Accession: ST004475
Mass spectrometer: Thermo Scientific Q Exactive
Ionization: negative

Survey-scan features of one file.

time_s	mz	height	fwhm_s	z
115	514.284	5.2e5	3	1
115	242.176	5.1e5	2	-
115	582.378	4.8e5	2	1
115	602.346	4.4e5	2	1
115	135.895	3.8e5	9	-
116	134.895	3.4e6	9	-
116	136.892	1.1e6	9	-
116	96.970	4.3e5	18	-
116	162.842	4.0e5	14	-
116	164.839	4.0e5	13	-
117	80.917	4.8e5	6	-
118	231.077	4.3e5	11	-
119	123.902	4.9e5	17	-
120	217.003	6.2e5	20	1
121	155.002	7.8e5	23	-
121	155.911	4.2e5	8	1
122	174.964	5.0e5	39	-
132	93.046	6.1e5	21	1
133	137.036	1.0e6	22	1
144	140.976	1.8e6	13	-
144	142.973	1.7e6	13	-
144	70.946	1.6e6	13	-
144	195.976	1.5e6	14	-
144	72.943	1.3e6	14	-
144	193.979	1.1e6	13	-
144	197.973	7.3e5	13	-
144	87.973	6.9e5	13	-
144	144.970	5.9e5	13	-
144	89.970	5.1e5	13	-
150	92.928	2.0e6	41	-
150	94.925	1.3e6	42	-
151	100.023	4.1e5	7	-
153	124.991	1.3e6	6	1
153	168.066	7.5e5	14	-
153	198.954	7.2e5	39	-
153	174.964	6.7e5	4	1
153	116.973	1.4e6	15	1
153	216.981	6.9e5	5	1
154	132.013	1.0e6	10	1
154	155.911	1.1e6	4	1
154	164.839	5.1e5	5	-
155	128.999	4.1e5	5	-
156	218.103	1.2e7	5	1
156	226.996	3.8e6	5	1
156	160.842	2.4e6	9	1
156	182.930	1.6e6	4	1
156	189.040	1.1e6	5	1
156	209.949	9.9e5	4	1
156	96.970	8.0e5	12	-
156	244.100	6.2e5	3	1
156	169.834	4.5e5	8	-
156	134.895	5.4e6	5	-
156	142.999	4.4e6	7	1
156	208.986	2.9e6	7	1
156	136.892	1.7e6	5	-
156	254.080	1.7e6	4	1
156	226.012	1.0e6	12	1
156	164.836	7.8e5	9	-
156	173.009	7.7e5	7	1
156	135.895	6.3e5	5	1
156	167.837	5.3e5	6	-
157	153.869	8.5e5	8	-
157	195.811	5.1e6	8	-
157	155.866	5.1e5	8	-
158	197.808	6.2e6	8	1
158	201.802	6.6e5	8	-
158	83.025	4.5e6	178	-
164	146.966	9.5e5	23	-
166	103.040	1.2e6	15	1
167	89.024	2.2e7	12	1
167	92.034	4.4e6	11	-
167	187.042	5.3e5	7	1
169	105.017	6.2e5	18	-
170	156.991	5.5e5	28	-
170	201.025	4.3e5	27	1
172	142.020	1.0e6	29	-
173	132.868	2.4e6	28	-
173	134.865	1.9e6	11	-
173	217.003	1.1e6	26	-
173	136.863	6.5e5	28	-
175	112.986	1.3e6	178	-
176	254.981	4.8e6	6	1
176	147.045	5.0e5	11	1
177	164.072	1.3e7	11	1
177	281.099	8.4e5	11	1
177	79.957	3.8e5	3	-
177	203.083	2.5e6	6	1
178	119.035	8.0e5	12	-
179	271.004	5.1e5	13	-
179	127.897	4.5e5	26	-
179	160.061	8.1e5	8	1
180	134.866	4.8e5	9	-
180	137.036	4.3e5	11	1
180	130.051	6.0e5	13	-
181	116.035	4.5e5	13	-
182	128.035	1.0e7	8	1
182	146.046	1.0e6	9	1
182	125.899	6.5e5	35	-
182	187.072	5.9e5	8	1
182	216.099	4.3e5	7	1
